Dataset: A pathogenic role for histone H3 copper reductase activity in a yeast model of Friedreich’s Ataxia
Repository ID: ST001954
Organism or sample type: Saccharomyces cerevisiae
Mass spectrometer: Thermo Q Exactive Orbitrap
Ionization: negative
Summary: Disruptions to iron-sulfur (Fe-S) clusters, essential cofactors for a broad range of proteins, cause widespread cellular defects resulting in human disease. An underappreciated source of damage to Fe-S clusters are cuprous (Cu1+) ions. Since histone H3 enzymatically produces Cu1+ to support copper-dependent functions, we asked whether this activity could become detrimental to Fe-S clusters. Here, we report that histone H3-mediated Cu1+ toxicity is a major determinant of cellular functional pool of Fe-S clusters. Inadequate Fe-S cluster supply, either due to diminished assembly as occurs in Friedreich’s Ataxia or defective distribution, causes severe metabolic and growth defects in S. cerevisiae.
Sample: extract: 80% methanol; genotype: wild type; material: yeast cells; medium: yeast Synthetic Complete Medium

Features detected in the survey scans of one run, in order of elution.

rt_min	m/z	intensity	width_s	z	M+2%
2.91	147.0237	9.6e4	35	-	-
2.91	455.2023	9.0e4	29	-	-
2.91	147.0402	9.0e4	32	-	-
2.91	209.0918	8.9e4	32	-	-
2.91	415.2185	8.8e4	26	-	-
2.91	146.0344	8.4e4	38	-	-
2.91	146.0369	6.3e4	29	-	-
2.91	153.0655	5.0e4	50	-	-
2.91	426.2350	4.7e4	12	-	-
2.96	119.0157	4.9e5	38	-	-
2.96	321.1114	2.9e5	26	-	-
2.96	277.0854	1.8e5	65	-	-
2.96	146.0084	1.7e5	29	-	-
2.96	133.0544	1.4e5	26	-	-
2.96	133.0669	1.1e5	23	-	-
2.96	147.1123	1.0e5	20	-	-
2.96	133.0532	1.0e5	23	-	-
2.96	487.6478	9.0e4	29	-	-
2.96	118.0481	8.6e4	47	-	-
2.96	133.0901	8.3e4	21	-	-
2.96	411.2236	8.3e4	29	-	-
2.96	422.1589	7.7e4	17	-	-
2.96	160.0650	6.9e4	44	-	-
2.96	161.0419	5.5e4	38	-	-
2.96	195.0511	5.4e4	29	-	-
2.96	313.4339	5.2e4	21	-	-
2.96	160.0211	5.2e4	23	-	-
2.96	407.1480	5.1e4	41	-	-
2.96	160.0369	5.1e4	44	-	-
2.96	452.2499	4.2e4	17	-	-
2.96	375.1657	4.2e4	32	-	-
2.96	398.1820	4.2e4	32	-	-
2.96	137.9390	3.5e4	62	-	-
3.00	251.1027	8.4e5	47	1	-
3.00	274.1190	2.8e5	56	-	-
3.00	232.1179	2.8e5	35	-	-
3.00	179.0371	2.7e5	47	-	-
3.00	218.0480	2.3e5	38	-	-
3.00	85.0280	1.9e5	49	-	-
3.00	365.1515	1.8e5	17	-	-
3.00	147.0855	1.5e5	26	-	-
3.00	365.1372	1.3e5	35	-	-
3.00	202.0494	7.7e4	11	-	-
3.00	387.1662	5.7e4	44	-	-
3.00	244.1187	5.3e4	14	-	-
3.00	320.1357	5.3e4	23	-	-
3.00	244.9636	5.1e4	59	-	-
3.00	405.1766	4.9e4	17	-	-
3.00	112.9596	4.1e4	26	-	-
3.05	301.1296	1.4e6	29	1	25
3.05	344.1510	1.0e6	35	1	-
3.05	168.0652	5.7e5	20	-	-
3.05	137.0341	3.7e5	29	-	-
3.05	284.0880	2.9e5	32	-	-
3.05	343.1545	2.6e5	35	-	-
3.05	188.1261	2.5e5	64	-	-
3.05	255.0879	2.2e5	35	-	-
3.05	152.0449	1.6e5	29	-	-
3.05	360.1460	8.7e4	20	-	-
3.05	338.1822	8.6e4	29	-	-
3.05	270.0723	8.5e4	23	-	-
3.05	450.2443	8.3e4	17	-	-
3.05	417.1975	6.7e4	20	-	-
3.05	103.0021	5.7e4	114	-	-
3.05	473.6323	5.3e4	20	-	-
3.05	299.2080	5.0e4	55	-	-
3.05	137.0229	4.6e4	17	-	-
3.05	476.2708	4.2e4	23	-	-
3.10	281.0883	1.4e6	29	1	8
3.10	227.0662	6.5e5	23	1	-
3.10	292.1295	5.3e5	59	-	-
3.10	416.1662	4.3e5	26	1	-
3.10	288.1129	2.3e5	17	-	-
3.10	144.0109	2.3e5	44	-	-
3.10	275.0936	2.1e5	14	-	-
3.10	147.0709	2.0e5	32	-	-
3.10	336.1654	1.4e5	29	-	-
3.10	355.1975	1.3e5	35	-	-
3.10	438.2338	6.4e4	49	-	-
3.10	152.0339	6.2e4	41	-	-
3.10	448.2287	5.1e4	61	-	-
3.10	87.0527	4.8e4	26	-	-
3.10	272.1245	3.8e4	17	-	-
3.15	289.1092	8.3e5	20	-	-
3.15	181.0526	3.4e5	20	-	-
3.15	191.0811	2.6e5	41	-	-
3.15	171.0650	1.5e5	20	-	-
3.15	337.1122	1.5e5	17	-	-
3.15	147.0456	1.5e5	14	-	-
3.15	274.0860	1.4e5	70	-	-
3.15	110.0232	1.0e5	32	-	-
3.15	139.0498	8.8e4	23	-	-
3.15	72.9916	7.0e4	32	-	-
3.15	248.1130	6.8e4	32	-	-
3.15	490.2294	6.0e4	23	-	-
3.15	182.9712	5.9e4	96	-	-
3.15	87.0349	4.1e4	17	-	-
3.19	330.1354	9.2e5	23	-	-
3.19	341.1818	4.1e5	50	1	-
3.19	378.1388	4.1e5	26	1	-
3.19	188.1166	3.1e5	24	-	-
3.19	329.1391	2.5e5	23	-	-
3.19	188.0753	1.9e5	58	-	-
3.19	156.0652	1.8e5	58	-	-
3.19	115.0385	1.6e5	47	-	-
3.19	100.0211	1.5e5	38	-	-
3.19	188.1054	1.3e5	40	-	-
3.19	318.1451	9.7e4	38	-	-
3.19	392.1817	6.2e4	35	-	-
3.19	163.0418	6.1e4	26	-	-
3.19	176.0552	5.6e4	18	-	-
3.19	151.0500	3.9e4	17	-	-
3.24	175.0962	1.0e6	55	1	-
3.24	188.0832	6.6e5	47	-	-
3.24	163.0597	5.7e5	38	1	-
3.24	135.9860	1.1e5	15	-	-
3.24	233.0593	1.1e5	49	-	-
3.24	377.1436	1.0e5	23	-	-
3.24	418.2182	9.6e4	41	-	-
3.24	413.1580	5.4e4	23	-	-
3.24	458.1587	5.1e4	32	-	-
3.24	138.0182	4.2e4	29	-	-
3.29	122.0232	1.1e6	35	1	-
3.29	194.0479	8.0e5	41	-	-
3.29	456.2450	3.4e5	38	1	-
3.29	323.0904	2.7e5	18	-	-
3.29	368.1926	2.5e5	41	1	-
3.29	383.1480	2.1e5	41	-	-
3.29	207.0865	1.2e5	55	-	-
3.29	329.1820	1.1e5	47	-	-
3.29	202.0530	8.5e4	47	-	-
3.29	268.1424	6.3e4	29	-	-
3.29	462.2019	6.0e4	29	-	-
3.29	556.3081	5.3e4	18	-	-
3.29	451.2293	5.1e4	26	-	-
3.29	310.1149	4.8e4	20	-	-
3.29	170.0807	4.2e4	32	-	-
3.29	172.0968	4.2e4	21	-	-
3.34	385.1774	1.3e6	55	1	-
3.34	189.0889	3.2e5	21	-	-
3.34	371.1924	2.5e5	41	-	-
3.34	192.0323	2.3e5	41	-	-
3.34	288.0171	1.5e5	70	-	-
3.34	364.1977	1.1e5	50	-	-
3.34	478.2319	1.1e5	32	-	-
3.34	414.1912	1.0e5	32	-	-
3.34	535.2979	8.9e4	24	-	-
3.34	427.1706	8.8e4	47	-	-
3.34	304.0962	7.8e4	82	-	-
3.34	296.1622	7.6e4	47	-	-
3.34	485.2716	7.4e4	29	-	-
3.34	376.2078	6.3e4	38	-	-
3.34	147.0181	5.4e4	35	-	-
3.34	357.1557	4.1e4	41	-	-
3.39	415.1881	4.6e5	32	1	-
3.39	142.0858	4.6e5	61	1	-
3.39	455.1884	4.4e5	24	1	-
3.39	384.1809	3.0e5	52	-	-
3.39	183.9662	2.6e5	189	-	-
3.39	477.2550	2.3e5	50	1	-
3.39	363.1763	1.9e5	50	-	-
3.39	419.1477	1.7e5	47	-	-
3.39	322.1067	1.5e5	15	-	-
3.39	351.1220	1.4e5	32	-	-
3.39	486.2556	1.3e5	35	-	-
3.39	414.2041	9.0e4	24	-	-
3.39	213.0112	8.5e4	26	-	-
3.39	151.0110	7.8e4	15	-	-
3.39	252.0745	6.8e4	15	-	-
3.39	287.1240	5.1e4	29	-	-
3.39	182.9358	4.9e4	103	-	-
3.39	252.0911	4.3e4	21	-	-
3.44	406.2182	8.7e5	44	1	-
3.44	284.1607	6.9e5	41	1	-
3.44	188.1003	6.4e5	58	-	-
3.44	318.1658	6.0e5	41	1	-
3.44	188.1208	5.5e5	26	-	-
3.44	188.0985	4.4e5	55	-	-
3.44	111.0225	3.8e5	15	-	-
3.44	112.0155	3.8e5	15	-	-
3.44	393.1869	3.7e5	78	1	-
3.44	188.1608	3.7e5	26	-	-
3.44	111.0318	3.5e5	18	-	-
3.44	463.1730	3.1e5	24	-	-
3.44	105.0541	2.9e5	21	-	-
3.44	111.0217	2.8e5	15	-	-
3.44	111.0489	2.7e5	12	-	-
3.44	277.1184	2.4e5	38	-	-
3.44	136.0389	2.1e5	21	-	-
3.44	135.0297	2.1e5	24	-	-
3.44	114.0909	1.9e5	61	-	-
3.44	136.9898	1.8e5	21	-	-
3.44	111.0344	1.6e5	12	-	-
3.44	447.2451	1.5e5	53	-	-
3.44	188.0690	1.4e5	18	-	-
3.44	219.0800	1.1e5	52	-	-
3.44	462.1772	9.8e4	15	-	-
3.44	521.2823	8.0e4	23	-	-
3.44	477.1755	6.2e4	24	-	-
3.44	440.1775	5.6e4	15	-	-
3.44	438.1901	5.5e4	12	-	-
3.44	312.0941	5.3e4	26	-	-
3.44	526.2979	5.0e4	38	-	-
3.44	76.9685	3.4e4	29	-	-
3.49	309.0944	1.4e6	24	1	-
3.49	249.0905	2.6e5	32	-	-
3.49	442.2294	1.5e5	35	-	-
3.49	359.1919	1.3e5	41	-	-
3.49	421.2191	9.2e4	41	-	-
3.49	435.2448	8.3e4	26	-	-
3.49	425.2142	8.1e4	15	-	-
3.49	162.9566	6.5e4	117	-	-
3.49	687.1426	5.6e4	44	-	-
3.49	506.2812	5.4e4	18	-	-
3.54	444.1972	2.0e5	15	-	-
3.54	372.2127	2.0e5	32	-	-
3.54	484.2145	1.8e5	26	-	-
3.54	433.2290	1.6e5	27	-	-
3.54	322.1396	1.4e5	56	-	-
3.54	507.2661	1.0e5	67	-	-
3.54	290.0807	9.2e4	53	-	-
3.54	379.1606	8.0e4	52	-	-
3.54	293.0993	7.9e4	26	-	-
3.54	293.1328	7.3e4	61	-	-
3.54	404.1592	7.0e4	15	-	-
3.54	217.1075	6.2e4	24	-	-
3.54	410.1917	5.8e4	15	-	-
3.54	533.2923	5.8e4	15	-	-
3.54	170.1171	5.2e4	135	-	-
3.54	147.0463	5.0e4	32	-	-
3.54	525.2408	4.7e4	15	-	-
3.59	278.1137	9.8e5	32	1	-
3.59	256.0931	8.8e5	32	1	-
3.59	179.0336	7.2e5	20	1	-
3.59	315.1662	6.9e5	64	1	-
3.59	222.0760	4.4e5	38	1	-
3.59	343.1288	1.8e5	20	-	-
3.59	245.0957	1.7e5	21	-	-
3.59	381.1327	1.2e5	38	-	-
3.59	312.0763	1.2e5	29	-	-
3.59	473.2234	1.2e5	17	-	-
3.59	512.2820	7.0e4	32	-	-
3.59	158.0444	6.5e4	35	-	-
3.59	107.0487	5.5e4	12	-	-
3.59	416.2138	4.2e4	35	-	-
3.64	255.0977	1.4e6	29	1	8
3.64	134.0523	7.5e5	9	-	-
3.64	220.0273	7.2e5	26	1	-
3.64	300.1344	6.0e5	20	-	-
3.64	260.1033	4.2e5	20	-	-
3.64	324.1666	3.7e5	56	1	-
3.64	131.0698	2.8e5	44	-	-
3.64	87.0157	2.5e5	15	-	-
3.64	440.2023	2.1e5	17	1	-
3.64	439.1380	1.7e5	23	-	-
3.64	224.0667	1.4e5	32	-	-
3.64	86.9969	1.4e5	17	-	-
3.64	86.9857	1.4e5	29	-	-
3.64	462.2554	1.2e5	29	-	-
3.64	412.2188	1.1e5	29	-	-
3.64	454.2043	1.0e5	17	-	-
3.64	404.2034	8.6e4	64	-	-
3.64	511.2251	7.6e4	17	-	-
3.64	441.1863	7.4e4	20	-	-
3.64	128.9403	6.7e4	12	-	-
3.64	121.0391	6.5e4	26	-	-
3.64	195.0761	6.1e4	46	-	-
3.64	123.0547	5.1e4	17	-	-
3.69	436.2288	9.9e5	23	1	-
3.69	332.1452	4.2e5	26	-	-
3.69	354.1771	3.7e5	35	-	-
3.69	285.1019	3.3e5	23	-	-
3.69	485.1986	2.1e5	23	-	-
3.69	216.0867	1.7e5	26	-	-
3.69	218.1134	1.6e5	23	-	-
3.69	221.0014	1.5e5	20	-	-
3.69	342.5659	1.3e5	73	-	-
3.69	86.9994	1.3e5	23	-	-
3.69	411.1256	9.8e4	14	-	-
3.69	428.2139	8.4e4	26	-	-
3.69	200.0010	8.4e4	14	-	-
3.69	489.2671	8.0e4	14	-	-
3.69	87.0108	7.9e4	17	-	-
3.69	500.2353	7.3e4	17	-	-
3.69	362.1554	7.0e4	23	-	-
3.69	143.0697	4.3e4	26	-	-
3.73	345.1767	7.5e5	58	1	-
3.73	189.0326	4.5e5	29	-	-
3.73	463.2397	4.2e5	29	1	-
3.73	304.1294	3.8e5	26	1	-
3.73	219.0433	2.4e5	32	-	-
3.73	327.1663	2.3e5	49	-	-
3.73	135.0426	2.1e5	38	-	-
3.73	215.0662	2.0e5	32	-	-
3.73	209.1030	1.9e5	8	-	-
3.73	86.0233	1.7e5	32	-	-
3.73	375.1871	1.6e5	49	-	-
3.73	398.2043	1.6e5	32	-	-
3.73	167.0447	1.6e5	29	-	-
3.73	365.1453	1.3e5	81	-	-
3.73	175.0234	1.2e5	23	-	-
3.73	395.2034	9.9e4	47	-	-
3.73	333.1219	8.2e4	17	-	-
3.73	260.0701	7.0e4	46	-	-
3.73	225.0795	7.0e4	14	-	-
3.73	358.1510	6.4e4	78	-	-
3.73	386.2032	5.8e4	50	-	-
3.73	130.0317	5.4e4	20	-	-
3.73	306.1118	4.9e4	17	-	-
3.73	245.1263	4.7e4	20	-	-
3.78	290.1136	4.4e5	29	1	-
3.78	399.0983	3.7e5	26	1	-
3.78	257.0770	3.5e5	29	-	-
3.78	87.0163	2.8e5	11	-	-
3.78	133.0430	2.6e5	17	-	-
3.78	87.0045	2.4e5	20	-	-
3.78	87.0288	2.4e5	20	-	-
3.78	298.1035	2.0e5	35	-	-
3.78	144.0650	1.8e5	11	-	-
3.78	474.2076	1.6e5	23	-	-
3.78	493.2503	1.3e5	26	-	-
3.78	218.1875	1.3e5	23	-	-
3.78	100.0389	1.2e5	35	-	-
3.78	443.2130	1.1e5	23	-	-
3.78	143.1176	1.0e5	41	-	-
3.78	498.2669	8.3e4	32	-	-
3.78	133.0626	8.0e4	26	-	-
3.78	470.2126	8.0e4	17	-	-
3.78	240.0845	7.1e4	17	-	-
3.78	349.1506	6.4e4	61	-	-
3.78	197.0415	5.3e4	14	-	-
3.82	215.1025	1.1e6	26	1	-
3.82	340.1403	6.1e5	38	1	-
3.82	133.0651	3.7e5	23	-	-
3.82	434.2130	3.6e5	17	-	-
3.82	371.2652	2.8e5	17	-	-
3.82	331.1402	2.2e5	35	-	-
3.82	218.1385	1.9e5	32	-	-
3.82	257.1034	1.8e5	41	-	-
3.82	445.1985	1.8e5	26	-	-
3.82	359.1490	1.6e5	20	-	-
3.82	235.0753	1.6e5	46	-	-
3.82	400.1352	9.7e4	17	-	-
3.82	438.1541	8.9e4	29	-	-
3.82	135.0559	7.2e4	23	-	-
3.82	394.1344	7.0e4	17	-	-
3.82	218.0852	6.3e4	14	-	-
3.82	171.0761	6.1e4	70	-	-
3.87	360.1461	6.3e5	23	1	-
3.87	472.2397	4.2e5	26	1	-
3.87	133.0436	4.1e5	12	-	-
3.87	391.1712	3.7e5	23	-	-
3.87	133.0079	2.6e5	26	-	-
3.87	146.0806	1.7e5	35	-	-
3.87	133.0559	1.7e5	29	-	-
3.87	231.0976	1.6e5	38	-	-
3.87	88.0388	1.5e5	41	-	-
3.87	423.1976	1.3e5	23	-	-
3.87	202.1072	1.2e5	61	-	-
3.87	374.1614	1.1e5	29	-	-
3.87	219.0997	1.0e5	23	-	-
3.87	322.0760	9.9e4	26	-	-
3.87	428.1582	9.7e4	26	-	-
3.87	515.2084	9.2e4	17	-	-
3.87	318.0275	8.6e4	26	-	-
3.87	480.2183	7.9e4	32	-	-
3.87	279.0837	7.4e4	17	-	-
3.87	456.2334	7.0e4	17	-	-
3.87	310.1762	6.8e4	14	-	-
3.87	454.1835	6.4e4	14	-	-
3.87	244.0989	6.2e4	17	-	-
3.87	398.1667	6.2e4	17	-	-
3.87	395.1479	6.0e4	17	-	-
3.87	191.0911	5.1e4	23	-	-
3.87	355.1805	4.8e4	23	-	-
3.92	289.1093	9.0e5	26	-	-
3.92	330.0853	6.8e5	15	-	-
3.92	281.0982	5.7e5	29	-	-
3.92	422.2133	5.0e5	20	1	-
3.92	133.0311	3.9e5	18	-	-
3.92	100.0025	3.8e5	29	-	-
3.92	276.1017	3.8e5	52	-	-
3.92	392.2028	2.6e5	26	1	-
3.92	313.0602	2.4e5	35	-	-
3.92	409.1273	2.3e5	18	-	-
3.92	288.1128	2.1e5	26	-	-
3.92	202.0709	2.1e5	38	-	-
3.92	218.0657	1.9e5	26	-	-
3.92	254.0793	1.4e5	23	-	-
3.92	367.1168	1.3e5	15	-	-
3.92	133.0350	1.3e5	23	-	-
3.92	389.1666	1.2e5	38	-	-
3.92	133.0599	1.1e5	18	-	-
3.92	236.0552	8.3e4	15	-	-
3.97	130.0495	1.0e6	41	-	-
3.97	270.1452	9.7e5	35	1	-
3.97	275.0935	7.2e5	23	-	-
3.97	358.1973	2.8e5	98	-	-
3.97	164.0008	2.4e5	20	-	-
3.97	274.0973	1.8e5	29	-	-
